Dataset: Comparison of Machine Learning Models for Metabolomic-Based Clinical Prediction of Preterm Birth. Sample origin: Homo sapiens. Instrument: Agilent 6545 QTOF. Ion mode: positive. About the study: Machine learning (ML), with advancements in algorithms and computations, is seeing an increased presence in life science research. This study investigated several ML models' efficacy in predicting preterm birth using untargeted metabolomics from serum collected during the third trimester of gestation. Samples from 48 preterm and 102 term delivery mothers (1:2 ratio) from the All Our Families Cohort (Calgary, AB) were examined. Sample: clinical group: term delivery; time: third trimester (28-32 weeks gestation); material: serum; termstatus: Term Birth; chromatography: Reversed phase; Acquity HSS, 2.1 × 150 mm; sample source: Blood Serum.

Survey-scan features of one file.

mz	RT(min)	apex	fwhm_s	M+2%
98.984	2.63	4.4e2	24	-
90.091	2.64	8.1e2	9	-
114.092	2.64	4.6e2	7	-
67.996	2.64	3.2e2	3	-
164.920	2.66	2.9e2	9	-
170.080	2.68	3.1e2	2	-
236.939	2.68	2.2e2	2	-
959.962	2.71	3.1e2	2	-
173.030	2.71	2.9e2	8	-
130.007	2.71	2.5e2	4	-
106.004	2.73	5.4e2	155	-
334.173	2.73	3.1e2	5	-
205.045	2.74	5.5e2	5	-
261.121	2.75	3.3e2	10	-
321.141	2.76	5.8e2	5	-
112.956	2.77	3.0e2	3	-
168.063	2.78	8.6e2	5	-
164.068	2.78	3.4e2	4	-
194.118	2.79	4.4e2	16	-
299.159	2.79	2.7e2	3	-
202.144	2.79	9.1e2	5	-
67.996	2.80	3.4e2	7	-
164.920	2.80	3.4e2	6	-
139.963	2.80	3.2e2	3	-
105.935	2.80	2.7e2	4	-
185.078	2.81	5.4e2	8	-
88.509	2.82	4.9e2	35	-
207.088	2.82	3.2e2	3	-
134.118	2.82	2.9e2	2	-
155.087	2.84	3.0e2	2	-
244.154	2.84	4.7e2	4	-
224.089	2.84	3.0e2	5	-
171.063	2.85	9.3e2	4	-
147.052	2.85	7.8e2	4	-
229.069	2.85	5.7e2	5	-
99.986	2.85	3.1e2	6	-
224.127	2.85	2.6e2	3	-
213.074	2.86	2.8e2	4	-
167.068	2.87	8.4e2	4	-
211.094	2.87	3.7e2	3	-
